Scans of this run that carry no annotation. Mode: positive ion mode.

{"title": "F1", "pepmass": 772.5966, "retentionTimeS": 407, "productMz": [257.212, 274.238, 275.223, 292.251, 300.277, 301.281, 310.262, 574.520, 575.525, 592.530], "y": [25, 29, 62, 53, 100, 19, 16, 41, 19, 35]}

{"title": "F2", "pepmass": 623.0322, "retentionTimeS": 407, "productMz": [393.963, 413.971, 415.966, 455.982, 475.990, 477.984, 540.003, 541.005, 558.014, 623.032], "y": [18, 12, 12, 18, 19, 33, 85, 11, 27, 100]}

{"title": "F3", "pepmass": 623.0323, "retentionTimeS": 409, "productMz": [331.943, 393.963, 413.971, 415.965, 455.982, 475.989, 477.985, 540.004, 558.015, 623.031], "y": [8, 17, 11, 12, 15, 17, 33, 82, 26, 100]}

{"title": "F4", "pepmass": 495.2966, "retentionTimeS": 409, "productMz": [81.033, 189.142, 240.257, 268.285, 296.321, 396.387, 478.533, 493.227, 493.362, 495.298], "y": [3, 3, 4, 11, 5, 5, 3, 2, 4, 100]}

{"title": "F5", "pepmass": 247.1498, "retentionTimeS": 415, "productMz": [83.024, 105.035, 107.029, 124.057, 125.061, 148.060, 165.088, 189.094], "y": [3, 3, 12, 100, 9, 32, 15, 7]}

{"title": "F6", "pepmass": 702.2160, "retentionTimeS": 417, "productMz": [223.045, 225.026, 284.997, 299.050, 355.060, 356.062, 359.018, 360.019, 371.091, 429.081], "y": [35, 13, 28, 43, 100, 31, 43, 13, 17, 19]}

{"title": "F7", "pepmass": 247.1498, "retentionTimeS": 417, "productMz": [107.029, 124.057, 125.059, 148.061, 165.090], "y": [3, 100, 8, 27, 10]}

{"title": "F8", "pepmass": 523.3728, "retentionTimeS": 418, "productMz": [83.049, 268.284, 269.287, 296.319, 505.361, 506.365, 506.568, 507.367, 521.307, 523.371], "y": [3, 15, 3, 11, 100, 34, 4, 9, 4, 41]}

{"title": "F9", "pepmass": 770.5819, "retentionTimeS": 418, "productMz": [278.232, 290.235, 291.222, 292.249, 300.278, 308.246, 572.501, 574.518, 590.513, 592.530], "y": [28, 100, 30, 37, 27, 29, 39, 32, 55, 36]}

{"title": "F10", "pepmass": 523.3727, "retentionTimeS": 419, "productMz": [135.089, 237.202, 268.286, 296.319, 445.342, 505.363, 506.366, 506.559, 507.367, 523.372], "y": [2, 3, 7, 5, 2, 100, 36, 3, 6, 36]}

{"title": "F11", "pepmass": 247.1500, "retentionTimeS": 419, "productMz": [83.025, 107.028, 124.057, 125.060, 148.060, 165.090], "y": [4, 15, 100, 6, 25, 10]}

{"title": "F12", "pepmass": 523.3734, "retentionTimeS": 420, "productMz": [237.204, 268.288, 296.317, 445.339, 505.362, 506.365, 507.371, 523.374], "y": [4, 4, 5, 3, 100, 40, 6, 35]}

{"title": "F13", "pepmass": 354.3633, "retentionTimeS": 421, "productMz": [88.041, 102.058, 116.076, 144.112, 158.132, 172.144, 284.281, 285.285, 286.287, 354.363], "y": [3, 2, 1, 2, 2, 1, 48, 8, 1, 100]}

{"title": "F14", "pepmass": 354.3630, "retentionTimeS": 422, "productMz": [85.064, 95.050, 130.094, 144.110, 158.127, 284.281, 285.283, 302.297, 352.347, 354.363], "y": [1, 1, 1, 1, 2, 43, 7, 2, 1, 100]}

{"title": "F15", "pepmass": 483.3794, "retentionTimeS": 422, "productMz": [135.089, 149.070, 177.142, 189.142, 191.157, 233.173, 277.166, 287.224, 423.356, 483.379], "y": [6, 8, 8, 10, 6, 7, 9, 11, 8, 100]}

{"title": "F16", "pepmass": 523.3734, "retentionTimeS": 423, "productMz": [135.087, 219.191, 268.287, 269.289, 296.318, 445.338, 505.362, 506.365, 507.369, 523.374], "y": [2, 3, 5, 2, 5, 3, 100, 39, 8, 42]}

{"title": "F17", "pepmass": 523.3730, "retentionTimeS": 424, "productMz": [268.286, 296.316, 445.339, 505.362, 506.364, 506.570, 507.369, 523.371], "y": [7, 6, 4, 100, 41, 3, 6, 35]}

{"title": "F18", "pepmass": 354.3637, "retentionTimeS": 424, "productMz": [88.041, 102.059, 130.092, 158.127, 172.145, 284.281, 285.284, 286.286, 354.364], "y": [2, 2, 1, 1, 1, 49, 6, 2, 100]}

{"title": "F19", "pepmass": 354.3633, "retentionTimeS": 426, "productMz": [102.059, 105.035, 284.282, 285.278, 352.353, 354.365], "y": [8, 6, 58, 10, 7, 100]}

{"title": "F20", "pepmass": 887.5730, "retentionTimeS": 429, "productMz": [515.241, 516.243, 547.266, 575.263, 576.266, 577.269, 722.643, 869.554, 885.559, 887.572], "y": [16, 7, 8, 48, 23, 5, 4, 4, 100, 73]}

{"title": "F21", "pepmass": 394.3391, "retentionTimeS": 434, "productMz": [95.050, 97.069, 107.053, 123.086, 134.068, 135.071, 221.095, 322.238, 323.251, 394.339], "y": [1, 1, 1, 1, 16, 2, 1, 3, 2, 100]}

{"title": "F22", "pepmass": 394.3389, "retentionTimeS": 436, "productMz": [69.032, 105.038, 109.071, 134.069, 135.070, 159.093, 322.245, 323.249, 324.253, 394.339], "y": [1, 1, 1, 13, 2, 1, 1, 3, 1, 100]}

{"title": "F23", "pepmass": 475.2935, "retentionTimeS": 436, "productMz": [147.088, 251.030, 252.032, 307.098, 308.101, 363.163, 364.166, 419.227, 473.352, 473.392], "y": [4, 88, 14, 100, 17, 84, 18, 4, 5, 6]}

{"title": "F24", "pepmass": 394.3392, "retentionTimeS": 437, "productMz": [95.052, 97.067, 133.069, 134.067, 135.073, 145.072, 210.108, 322.244, 323.246, 394.339], "y": [1, 1, 1, 11, 1, 1, 1, 4, 3, 100]}

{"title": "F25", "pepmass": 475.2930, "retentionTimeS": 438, "productMz": [251.030, 252.035, 269.042, 307.097, 308.101, 363.163, 364.166, 420.231, 473.325, 473.387], "y": [100, 17, 5, 97, 19, 81, 20, 5, 5, 7]}

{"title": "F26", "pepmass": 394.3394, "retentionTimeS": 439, "productMz": [81.033, 95.051, 109.071, 123.086, 134.068, 135.071, 252.157, 322.241, 323.251, 394.339], "y": [2, 2, 2, 2, 15, 1, 2, 3, 4, 100]}

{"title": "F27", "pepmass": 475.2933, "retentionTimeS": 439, "productMz": [121.071, 251.032, 252.033, 307.096, 308.100, 363.162, 364.165, 433.339, 473.347, 473.394], "y": [8, 100, 17, 99, 20, 61, 9, 19, 16, 29]}

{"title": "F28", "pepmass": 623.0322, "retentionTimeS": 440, "productMz": [331.944, 393.963, 413.971, 415.967, 455.982, 475.990, 477.985, 540.004, 558.015, 623.031], "y": [12, 20, 13, 12, 21, 21, 34, 96, 31, 100]}

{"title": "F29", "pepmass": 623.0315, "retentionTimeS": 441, "productMz": [331.943, 393.964, 413.969, 415.966, 455.983, 475.989, 477.985, 540.004, 558.015, 623.032], "y": [11, 18, 11, 14, 18, 20, 35, 92, 30, 100]}

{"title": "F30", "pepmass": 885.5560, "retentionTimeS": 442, "productMz": [437.189, 547.238, 547.275, 575.264, 576.268, 607.259, 722.629, 825.531, 827.567, 885.558], "y": [3, 2, 3, 15, 4, 3, 4, 3, 3, 100]}

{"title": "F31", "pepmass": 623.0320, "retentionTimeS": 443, "productMz": [331.944, 393.963, 413.971, 415.967, 455.982, 475.989, 477.986, 540.003, 558.015, 623.032], "y": [11, 18, 14, 11, 19, 18, 33, 85, 32, 100]}

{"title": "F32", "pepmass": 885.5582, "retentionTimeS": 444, "productMz": [547.264, 575.264, 576.265, 591.267, 592.272, 593.266, 607.252, 722.630, 723.637, 885.560], "y": [7, 16, 6, 2, 2, 3, 5, 8, 2, 100]}

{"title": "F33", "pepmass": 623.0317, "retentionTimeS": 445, "productMz": [331.942, 393.962, 413.970, 415.966, 455.981, 475.989, 477.985, 540.004, 558.014, 623.032], "y": [14, 21, 12, 12, 18, 23, 33, 90, 28, 100]}

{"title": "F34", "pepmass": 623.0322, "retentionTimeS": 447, "productMz": [331.944, 393.963, 413.970, 415.965, 455.982, 475.989, 477.985, 540.004, 558.016, 623.031], "y": [11, 16, 12, 13, 17, 22, 34, 88, 27, 100]}

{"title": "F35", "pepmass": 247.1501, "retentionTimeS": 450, "productMz": [107.029, 124.057, 125.060, 148.061, 165.089], "y": [11, 100, 4, 21, 9]}

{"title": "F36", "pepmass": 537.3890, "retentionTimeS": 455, "productMz": [256.249, 282.267, 283.251, 284.283, 311.281, 505.362, 506.367, 507.372, 535.406, 537.391], "y": [8, 6, 5, 5, 7, 100, 38, 7, 4, 35]}

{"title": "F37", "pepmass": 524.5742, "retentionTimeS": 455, "productMz": [268.285, 269.290, 272.279, 283.245, 296.319, 297.323, 506.561, 507.567, 522.592, 524.573], "y": [34, 8, 7, 4, 38, 9, 11, 7, 15, 100]}

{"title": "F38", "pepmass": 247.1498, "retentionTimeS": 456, "productMz": [83.027, 107.029, 124.058, 125.062, 148.061, 165.088, 189.089, 228.214], "y": [4, 14, 100, 3, 15, 8, 3, 2]}

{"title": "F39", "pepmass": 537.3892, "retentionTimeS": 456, "productMz": [256.245, 262.235, 282.263, 283.250, 284.280, 311.283, 505.363, 506.365, 507.374, 537.388], "y": [5, 4, 6, 7, 8, 11, 100, 37, 5, 38]}

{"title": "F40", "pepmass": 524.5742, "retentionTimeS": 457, "productMz": [268.286, 269.289, 272.280, 296.319, 297.327, 300.313, 506.558, 507.569, 522.591, 524.574], "y": [30, 7, 6, 32, 8, 4, 7, 5, 13, 100]}

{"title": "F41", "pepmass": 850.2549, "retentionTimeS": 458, "productMz": [223.046, 284.996, 299.048, 355.061, 356.061, 357.058, 359.018, 371.091, 372.092, 429.083], "y": [25, 19, 31, 100, 33, 21, 38, 35, 14, 27]}

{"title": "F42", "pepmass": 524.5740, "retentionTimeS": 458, "productMz": [268.284, 269.288, 296.317, 297.319, 300.315, 506.564, 507.565, 522.557, 522.593, 524.573], "y": [36, 5, 33, 8, 5, 9, 4, 8, 17, 100]}

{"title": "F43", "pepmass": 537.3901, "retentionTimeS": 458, "productMz": [256.248, 264.256, 282.263, 284.280, 311.286, 505.363, 506.363, 507.368, 534.560, 537.391], "y": [19, 3, 3, 6, 13, 100, 44, 5, 3, 38]}

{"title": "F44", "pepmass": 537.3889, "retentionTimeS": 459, "productMz": [256.248, 282.263, 283.249, 284.279, 311.283, 445.347, 505.362, 506.365, 507.371, 537.389], "y": [15, 5, 5, 10, 10, 4, 100, 42, 5, 31]}

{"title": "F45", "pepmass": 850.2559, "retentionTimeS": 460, "productMz": [223.045, 284.996, 299.049, 355.060, 356.060, 357.059, 359.018, 360.019, 371.091, 429.082], "y": [16, 14, 38, 100, 34, 20, 36, 13, 35, 22]}

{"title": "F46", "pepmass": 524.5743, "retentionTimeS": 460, "productMz": [95.051, 268.286, 269.288, 296.318, 297.321, 300.312, 506.561, 507.566, 522.594, 524.573], "y": [3, 34, 6, 39, 6, 3, 7, 4, 9, 100]}

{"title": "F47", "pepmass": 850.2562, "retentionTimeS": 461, "productMz": [223.046, 281.036, 284.997, 299.049, 355.060, 356.061, 357.057, 359.020, 371.092, 429.083], "y": [25, 15, 23, 32, 100, 35, 27, 50, 33, 30]}

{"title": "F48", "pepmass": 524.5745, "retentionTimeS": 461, "productMz": [268.286, 269.287, 283.249, 296.316, 297.323, 300.313, 506.567, 507.570, 522.597, 524.573], "y": [31, 9, 4, 26, 9, 6, 9, 4, 10, 100]}

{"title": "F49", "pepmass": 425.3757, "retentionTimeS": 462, "productMz": [95.051, 109.069, 111.086, 114.097, 134.069, 148.087, 336.256, 422.371, 423.372, 425.380], "y": [8, 14, 14, 13, 12, 7, 11, 100, 70, 43]}

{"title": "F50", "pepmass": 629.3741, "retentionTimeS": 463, "productMz": [225.023, 319.212, 321.228, 355.061, 356.059, 626.516, 627.308, 627.497, 627.525, 629.373], "y": [4, 7, 4, 7, 3, 6, 3, 5, 6, 100]}

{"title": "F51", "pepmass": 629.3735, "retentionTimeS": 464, "productMz": [123.013, 195.119, 223.043, 299.054, 313.262, 319.214, 375.242, 626.516, 627.523, 629.374], "y": [2, 3, 2, 3, 3, 5, 2, 4, 7, 100]}

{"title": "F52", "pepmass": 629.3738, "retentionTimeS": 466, "productMz": [223.043, 284.996, 319.210, 320.283, 355.064, 357.057, 375.244, 626.506, 627.531, 629.373], "y": [2, 2, 4, 1, 3, 1, 1, 2, 3, 100]}

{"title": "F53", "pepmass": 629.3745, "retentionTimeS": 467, "productMz": [299.047, 313.265, 319.213, 355.059, 375.242, 497.267, 626.518, 627.460, 627.538, 629.374], "y": [1, 2, 4, 2, 2, 1, 1, 1, 4, 100]}

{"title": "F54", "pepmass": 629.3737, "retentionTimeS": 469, "productMz": [195.121, 319.213, 355.059, 359.017, 474.308, 475.309, 530.377, 586.435, 627.502, 629.373], "y": [2, 5, 2, 2, 6, 2, 4, 4, 3, 100]}

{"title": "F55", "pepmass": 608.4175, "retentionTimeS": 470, "productMz": [383.131, 439.198, 440.207, 495.262, 496.268, 551.326, 552.322, 605.465, 605.508, 608.420], "y": [10, 15, 4, 33, 9, 11, 3, 4, 4, 100]}

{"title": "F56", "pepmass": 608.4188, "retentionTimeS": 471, "productMz": [135.089, 383.134, 437.188, 439.200, 495.260, 496.262, 551.329, 605.459, 605.532, 608.420], "y": [2, 4, 2, 6, 10, 4, 3, 4, 2, 100]}

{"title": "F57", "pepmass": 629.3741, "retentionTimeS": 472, "productMz": [299.046, 319.208, 355.061, 474.310, 475.314, 530.380, 531.372, 586.436, 627.526, 629.374], "y": [21, 46, 44, 100, 35, 77, 20, 64, 25, 64]}

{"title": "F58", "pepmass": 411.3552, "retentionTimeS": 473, "productMz": [93.036, 95.051, 119.056, 121.072, 147.090, 161.070, 175.087, 177.141, 409.213, 411.356], "y": [10, 17, 9, 18, 13, 17, 9, 11, 10, 100]}

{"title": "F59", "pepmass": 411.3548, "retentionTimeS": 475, "productMz": [81.033, 107.053, 123.010, 135.090, 157.076, 161.071, 175.086, 275.257, 393.342, 411.356], "y": [7, 7, 7, 10, 6, 7, 7, 7, 8, 100]}

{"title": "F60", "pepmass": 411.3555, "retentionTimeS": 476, "productMz": [95.055, 109.033, 135.089, 147.089, 149.069, 149.108, 161.069, 175.088, 275.257, 411.354], "y": [12, 9, 12, 8, 9, 9, 8, 16, 14, 100]}

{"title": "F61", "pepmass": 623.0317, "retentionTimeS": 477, "productMz": [331.942, 393.962, 413.970, 415.964, 455.983, 475.989, 477.985, 540.004, 558.015, 623.032], "y": [8, 20, 12, 11, 16, 16, 32, 77, 22, 100]}

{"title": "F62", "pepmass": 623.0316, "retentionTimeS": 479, "productMz": [331.943, 393.963, 413.969, 415.969, 455.983, 475.990, 477.985, 540.003, 558.015, 623.032], "y": [14, 21, 13, 13, 22, 21, 38, 91, 34, 100]}

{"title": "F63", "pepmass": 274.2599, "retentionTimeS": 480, "productMz": [88.040, 106.053, 254.233, 256.244, 257.246, 272.135, 274.260], "y": [11, 7, 15, 12, 9, 5, 100]}

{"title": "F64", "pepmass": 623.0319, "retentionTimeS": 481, "productMz": [331.944, 393.964, 413.970, 455.982, 475.989, 477.986, 540.004, 541.007, 558.014, 623.032], "y": [12, 19, 14, 16, 19, 39, 97, 13, 30, 100]}

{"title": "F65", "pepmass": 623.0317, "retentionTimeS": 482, "productMz": [331.942, 393.964, 413.970, 415.967, 455.982, 475.990, 477.985, 540.003, 558.013, 623.032], "y": [14, 20, 16, 13, 16, 22, 34, 88, 24, 100]}

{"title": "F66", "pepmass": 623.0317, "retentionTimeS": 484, "productMz": [393.961, 413.970, 415.966, 455.982, 475.988, 477.986, 540.004, 541.006, 558.015, 623.032], "y": [20, 10, 13, 17, 16, 35, 92, 12, 25, 100]}

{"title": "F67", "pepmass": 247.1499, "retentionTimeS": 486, "productMz": [107.030, 108.032, 124.057, 125.060, 148.060, 149.061, 165.092, 206.120], "y": [11, 2, 100, 10, 25, 4, 11, 2]}

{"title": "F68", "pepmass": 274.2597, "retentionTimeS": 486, "productMz": [88.041, 106.054, 212.214, 230.229, 254.231, 256.248, 274.258], "y": [8, 15, 5, 8, 14, 20, 100]}

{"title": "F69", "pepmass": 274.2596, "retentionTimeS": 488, "productMz": [88.041, 103.060, 230.124, 254.232, 256.246, 272.238, 274.259], "y": [9, 5, 7, 9, 23, 5, 100]}

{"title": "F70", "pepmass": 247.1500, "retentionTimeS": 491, "productMz": [70.026, 83.023, 107.027, 124.057, 125.061, 148.060, 165.089], "y": [2, 5, 11, 100, 2, 20, 8]}

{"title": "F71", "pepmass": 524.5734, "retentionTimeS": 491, "productMz": [268.287, 269.290, 272.279, 296.318, 297.321, 506.561, 507.567, 522.559, 522.590, 524.573], "y": [31, 7, 4, 28, 6, 5, 3, 9, 9, 100]}

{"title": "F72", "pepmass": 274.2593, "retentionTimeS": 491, "productMz": [88.040, 100.044, 105.038, 230.123, 230.228, 254.233, 256.249, 274.259], "y": [11, 8, 5, 6, 6, 17, 18, 100]}

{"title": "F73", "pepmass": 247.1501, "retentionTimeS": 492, "productMz": [83.024, 107.027, 124.057, 125.061, 148.060, 165.090], "y": [4, 11, 100, 6, 25, 6]}

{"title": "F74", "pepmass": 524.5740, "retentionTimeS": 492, "productMz": [268.285, 269.289, 272.278, 296.317, 297.318, 300.314, 506.564, 507.562, 522.596, 524.574], "y": [32, 6, 3, 31, 7, 2, 8, 3, 10, 100]}

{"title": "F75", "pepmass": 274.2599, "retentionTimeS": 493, "productMz": [88.039, 102.058, 106.054, 212.218, 230.117, 254.231, 256.252, 257.251, 274.260], "y": [11, 6, 16, 6, 6, 16, 15, 5, 100]}

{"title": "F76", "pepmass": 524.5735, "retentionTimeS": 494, "productMz": [268.284, 269.290, 272.281, 296.319, 297.321, 300.315, 506.562, 522.558, 522.590, 524.572], "y": [30, 10, 6, 32, 7, 4, 10, 6, 13, 100]}

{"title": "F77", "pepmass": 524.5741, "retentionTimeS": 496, "productMz": [268.283, 269.290, 296.318, 297.322, 300.313, 506.562, 507.564, 522.563, 522.593, 524.574], "y": [38, 7, 38, 4, 5, 10, 4, 8, 13, 100]}

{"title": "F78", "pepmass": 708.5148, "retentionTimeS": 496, "productMz": [439.193, 495.261, 496.267, 551.326, 552.332, 607.390, 608.396, 609.400, 663.453, 664.458], "y": [11, 78, 25, 89, 33, 100, 42, 12, 70, 40]}

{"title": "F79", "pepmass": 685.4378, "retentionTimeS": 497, "productMz": [685.437], "y": [100]}

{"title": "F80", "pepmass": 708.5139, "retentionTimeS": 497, "productMz": [439.198, 495.263, 496.268, 551.327, 552.331, 607.390, 608.394, 609.399, 663.455, 664.457], "y": [15, 86, 28, 100, 38, 95, 44, 11, 68, 38]}

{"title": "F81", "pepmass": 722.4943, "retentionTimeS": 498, "productMz": [495.262, 496.267, 551.327, 552.331, 607.391, 608.394, 663.455, 664.458, 685.437, 686.441], "y": [16, 6, 17, 7, 16, 7, 10, 5, 100, 29]}

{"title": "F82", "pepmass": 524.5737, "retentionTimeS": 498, "productMz": [212.219, 268.286, 269.288, 272.280, 296.319, 297.320, 300.311, 506.564, 522.597, 524.573], "y": [2, 22, 10, 6, 30, 6, 4, 9, 11, 100]}

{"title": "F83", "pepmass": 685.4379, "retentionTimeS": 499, "productMz": [685.438], "y": [100]}

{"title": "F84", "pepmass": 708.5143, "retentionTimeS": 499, "productMz": [439.199, 495.263, 496.267, 551.328, 552.331, 607.392, 608.395, 609.398, 663.455, 664.459], "y": [17, 84, 27, 100, 39, 93, 42, 8, 66, 31]}

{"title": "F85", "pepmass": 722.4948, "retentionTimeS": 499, "productMz": [495.263, 496.266, 551.327, 552.331, 607.391, 608.395, 663.454, 664.459, 685.438, 686.441], "y": [19, 6, 22, 8, 19, 9, 11, 6, 100, 30]}

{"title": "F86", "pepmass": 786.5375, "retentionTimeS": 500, "productMz": [124.057, 125.057, 495.263, 496.266, 551.328, 552.330, 607.390, 608.396, 663.456, 664.457], "y": [100, 9, 26, 8, 37, 15, 34, 16, 23, 14]}

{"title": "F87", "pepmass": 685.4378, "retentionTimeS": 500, "productMz": [685.438], "y": [100]}

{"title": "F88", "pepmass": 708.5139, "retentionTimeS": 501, "productMz": [439.199, 495.264, 496.267, 551.328, 552.330, 607.392, 608.394, 609.400, 663.455, 664.459], "y": [16, 89, 32, 100, 42, 91, 42, 9, 68, 38]}

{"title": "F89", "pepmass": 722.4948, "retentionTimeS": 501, "productMz": [495.262, 496.266, 551.327, 552.330, 607.391, 608.395, 663.455, 664.457, 685.437, 686.441], "y": [20, 7, 23, 9, 20, 8, 12, 6, 100, 29]}

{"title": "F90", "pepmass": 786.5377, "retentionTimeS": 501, "productMz": [124.057, 125.058, 495.262, 496.265, 551.326, 552.330, 607.393, 608.394, 663.454, 664.459], "y": [100, 10, 24, 10, 33, 14, 34, 15, 25, 14]}

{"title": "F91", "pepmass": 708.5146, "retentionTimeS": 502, "productMz": [439.198, 495.262, 496.266, 551.327, 552.331, 553.333, 607.391, 608.394, 663.455, 664.458], "y": [16, 89, 29, 100, 35, 8, 95, 41, 73, 36]}

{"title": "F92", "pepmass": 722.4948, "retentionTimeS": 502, "productMz": [495.263, 496.266, 551.327, 552.330, 607.391, 608.394, 663.455, 664.459, 685.437, 686.441], "y": [21, 7, 24, 9, 20, 9, 13, 6, 100, 31]}

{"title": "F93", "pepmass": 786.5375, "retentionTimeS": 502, "productMz": [124.057, 125.058, 495.263, 496.269, 551.327, 552.331, 607.391, 608.395, 663.453, 664.457], "y": [100, 10, 24, 8, 31, 10, 31, 13, 21, 11]}

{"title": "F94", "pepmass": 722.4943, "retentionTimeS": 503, "productMz": [495.262, 496.267, 551.326, 552.331, 607.391, 608.394, 663.455, 664.458, 685.437, 686.441], "y": [24, 8, 24, 9, 21, 9, 13, 7, 100, 31]}

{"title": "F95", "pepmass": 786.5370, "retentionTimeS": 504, "productMz": [124.057, 125.059, 495.262, 496.267, 551.327, 552.329, 607.391, 608.395, 663.455, 664.456], "y": [100, 10, 27, 8, 34, 13, 36, 13, 23, 11]}

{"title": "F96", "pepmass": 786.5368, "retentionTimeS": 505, "productMz": [124.057, 125.057, 495.263, 496.266, 551.326, 552.329, 607.390, 608.394, 663.454, 664.457], "y": [100, 7, 27, 7, 35, 14, 34, 15, 24, 13]}

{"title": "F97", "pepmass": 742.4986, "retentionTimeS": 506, "productMz": [80.013, 83.024, 495.264, 496.268, 551.327, 552.331, 607.388, 663.453, 685.436, 686.438], "y": [28, 19, 36, 13, 34, 12, 42, 27, 100, 45]}

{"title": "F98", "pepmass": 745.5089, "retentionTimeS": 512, "productMz": [80.012, 83.024, 495.263, 551.323, 552.326, 607.389, 663.455, 685.440, 686.440, 687.449], "y": [14, 22, 25, 25, 11, 26, 11, 100, 32, 13]}

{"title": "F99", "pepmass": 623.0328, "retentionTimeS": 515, "productMz": [331.944, 393.963, 415.966, 455.983, 475.991, 477.985, 540.006, 541.008, 558.014, 623.032], "y": [12, 27, 11, 12, 20, 35, 86, 10, 31, 100]}

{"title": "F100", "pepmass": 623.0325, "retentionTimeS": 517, "productMz": [331.943, 393.962, 415.965, 455.979, 475.988, 477.986, 540.003, 541.005, 558.014, 623.031], "y": [13, 23, 12, 15, 18, 38, 84, 11, 22, 100]}

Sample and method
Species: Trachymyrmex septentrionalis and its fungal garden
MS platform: impact HD
Latitude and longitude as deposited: 34.58 N, 78.45 W
Extract: dichloromethane:methanol 2:1
Material: fungus garden
Project: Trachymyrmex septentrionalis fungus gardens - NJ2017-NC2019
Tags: Trachymyrmex septentrionalis, Fungus garden, Fungus-growing ants
MassIVE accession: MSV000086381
